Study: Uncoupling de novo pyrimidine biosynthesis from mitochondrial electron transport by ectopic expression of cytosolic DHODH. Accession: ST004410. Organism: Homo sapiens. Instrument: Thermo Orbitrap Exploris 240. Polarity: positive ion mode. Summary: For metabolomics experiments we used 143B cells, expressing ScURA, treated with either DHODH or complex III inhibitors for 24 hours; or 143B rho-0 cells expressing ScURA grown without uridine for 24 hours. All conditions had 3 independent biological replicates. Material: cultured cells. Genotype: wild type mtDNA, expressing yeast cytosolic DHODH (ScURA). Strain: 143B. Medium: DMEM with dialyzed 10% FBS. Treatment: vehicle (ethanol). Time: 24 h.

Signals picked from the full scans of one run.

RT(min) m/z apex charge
6.92 276.196 1.3e6 1
6.95 102.055 5.7e6 -
6.95 104.071 4.8e6 -
6.95 194.085 2.6e6 -
6.95 100.076 2.6e6 -
6.95 310.113 1.8e6 1
6.97 74.060 5.1e6 -
6.97 190.107 1.4e6 1
6.98 120.065 6.9e7 -
6.98 332.095 1.8e6 1
7.00 102.055 1.9e7 -
7.00 171.113 3.6e6 -
7.01 212.095 3.5e7 1
7.03 121.069 5.7e6 1
7.04 120.065 1.5e8 1
7.04 74.060 1.6e7 1
7.04 104.071 7.0e6 1
7.04 116.071 4.1e6 -
7.04 213.098 3.8e6 1
7.04 190.107 1.8e6 -
7.06 234.077 7.2e6 -
7.06 121.069 7.1e6 1
7.06 171.113 2.5e6 -
7.09 102.055 1.6e7 1
7.09 203.053 1.3e6 1
7.15 100.076 2.6e6 -
7.18 102.055 3.0e6 -
7.23 258.110 3.8e8 1
7.23 280.092 3.8e7 1
7.23 296.066 2.8e6 1
7.23 491.180 1.7e6 1
7.23 336.088 1.6e6 1
7.23 64.528 1.3e6 -
7.25 132.077 1.3e7 -
7.25 537.195 6.0e6 1
7.25 515.213 4.4e6 1
7.26 90.055 1.4e7 -
7.26 258.121 1.1e6 -
7.28 104.107 1.5e6 -
7.28 309.129 1.2e6 1
7.29 132.077 3.2e7 1
7.31 90.055 2.9e7 -
7.32 90.055 2.3e7 1
7.34 190.107 1.4e6 -
7.35 90.055 3.0e7 1
7.35 147.076 1.5e7 -
7.35 104.071 5.1e6 -
7.35 171.113 2.5e6 -
7.35 133.080 2.4e6 1
7.35 102.055 1.3e6 -
7.37 132.077 5.2e7 1
7.37 120.066 1.0e7 -
7.38 130.050 1.1e7 1
7.38 100.076 2.5e6 -
7.38 190.107 1.2e6 -
7.40 132.077 5.7e7 -
7.40 104.071 3.9e6 -
7.43 129.066 1.1e7 1
7.43 84.044 5.0e6 -
7.45 100.076 2.5e6 -
7.46 330.073 4.8e6 -
7.46 148.073 2.0e6 -
7.48 147.070 1.4e6 -
7.49 169.058 4.7e6 1
7.49 147.072 4.1e6 -
7.49 101.071 3.9e6 -
7.52 358.164 1.9e6 1
7.54 131.053 9.9e6 -
7.54 147.072 4.8e6 -
7.54 130.052 2.9e6 -
7.54 147.069 1.1e6 -
7.55 293.146 1.3e6 1
7.57 84.044 2.0e7 1
7.59 147.076 7.6e8 1
7.59 130.050 2.0e8 1
7.59 148.080 4.3e7 1
7.59 148.073 5.4e6 1
7.60 84.044 1.7e7 1
7.60 101.071 8.0e6 1
7.60 123.055 1.2e6 -
7.63 664.117 1.6e7 1
7.66 130.050 1.6e8 -
7.66 149.081 3.0e6 -
7.66 123.055 1.8e6 -
7.66 332.562 1.7e6 2
7.73 615.175 5.1e6 1
7.74 308.091 1.4e8 1
7.74 190.071 4.4e6 -
7.74 309.089 1.4e6 -
7.76 194.085 2.2e6 -
7.76 179.048 1.2e6 -
7.77 149.064 2.2e6 -
7.77 102.055 1.5e6 -
7.79 123.055 1.3e6 -
7.80 190.071 6.9e6 1
7.82 184.073 2.5e8 -
7.82 104.071 1.2e7 -
7.82 491.157 4.7e6 1
7.82 172.060 1.4e6 -
7.82 87.044 1.4e6 -
7.82 86.060 1.3e6 -
7.82 637.157 1.2e6 1
7.84 130.050 2.6e7 -
7.85 361.183 1.2e6 1
7.87 513.139 2.3e6 1
7.88 185.077 4.1e7 -
7.88 118.086 2.0e6 -
7.90 148.060 1.6e8 1
7.90 149.064 7.9e6 1
7.90 84.044 7.4e6 -
7.90 106.050 4.9e6 -
7.90 216.063 1.9e6 -
7.91 399.129 1.3e6 1
7.94 262.051 6.4e6 -
7.94 102.055 5.2e6 -
7.96 184.073 1.1e9 -
7.96 106.050 6.0e6 1
7.97 395.161 4.2e6 -
7.97 367.123 1.4e6 -
7.97 86.096 1.2e6 -
7.99 184.066 4.0e6 -
7.99 185.071 3.9e6 1
7.99 184.082 2.6e6 -
7.99 368.137 1.5e6 -
8.02 184.073 1.2e9 1
8.02 367.139 2.2e8 1
8.02 550.206 9.7e6 1
8.05 578.227 1.4e6 -
8.05 125.000 1.3e6 -
8.05 572.188 1.3e6 1
8.05 367.125 1.2e6 -
8.08 427.106 3.7e6 1
8.08 389.121 2.4e6 1
8.10 206.055 3.9e6 -
8.10 245.113 2.1e6 1
8.11 428.179 1.9e6 1
8.18 130.050 3.3e6 -
8.24 134.045 8.8e6 1
8.27 399.145 2.5e7 1
8.27 134.045 7.1e6 -
8.32 231.098 1.6e6 1
8.38 276.119 1.3e6 1
8.41 67.566 1.4e6 -
8.45 100.076 2.6e6 -
8.47 608.089 3.4e7 1
8.47 204.087 1.7e7 1
8.47 422.036 1.7e6 1
8.47 67.566 1.6e6 -
8.47 205.090 1.6e6 1
8.47 405.010 1.6e6 1
8.49 186.076 1.0e7 1
8.49 625.116 4.1e6 1
8.49 138.055 1.9e6 1
8.49 168.066 1.4e6 1
8.52 194.085 2.5e6 1
8.53 212.095 2.1e7 1
8.53 276.196 1.6e6 -
8.55 239.139 1.4e6 1
8.55 190.107 1.1e6 1
8.56 428.037 2.8e6 1
8.59 630.071 2.5e6 1
8.72 204.087 2.8e6 1
8.73 186.076 1.8e6 1
8.73 438.843 1.4e6 1
8.77 100.076 2.5e6 -
8.78 416.861 3.7e6 1
8.83 617.949 1.5e6 -
8.84 144.982 1.7e6 -
8.86 176.971 1.3e6 -
8.94 171.113 1.4e6 -
8.94 376.971 1.2e6 1
8.95 223.075 4.2e6 1
8.97 74.096 1.5e6 -
9.03 617.823 1.1e6 -
9.06 147.076 2.1e6 1
9.06 171.113 1.6e6 -
9.16 100.076 2.6e6 -
9.16 405.010 2.0e6 1
9.17 584.089 2.3e6 1
9.17 194.085 2.1e6 -
9.19 171.113 1.8e6 -
9.19 618.074 1.5e6 -
9.20 74.096 1.6e6 -
9.22 186.016 1.2e6 1
9.24 104.107 3.8e6 -
9.24 242.642 3.1e6 -
9.25 212.095 2.4e7 1
9.25 184.073 3.9e6 -
9.25 194.085 2.3e6 -
9.25 213.098 1.9e6 1
9.27 508.003 2.6e7 1
9.27 529.973 1.8e6 1
9.28 104.071 2.3e6 -
9.30 242.642 4.2e6 2
9.30 709.935 1.5e6 -
9.30 710.078 1.4e6 -
9.31 104.107 5.2e6 1
9.33 529.985 1.8e6 1
9.36 100.076 2.6e6 -
9.44 225.016 1.4e6 1
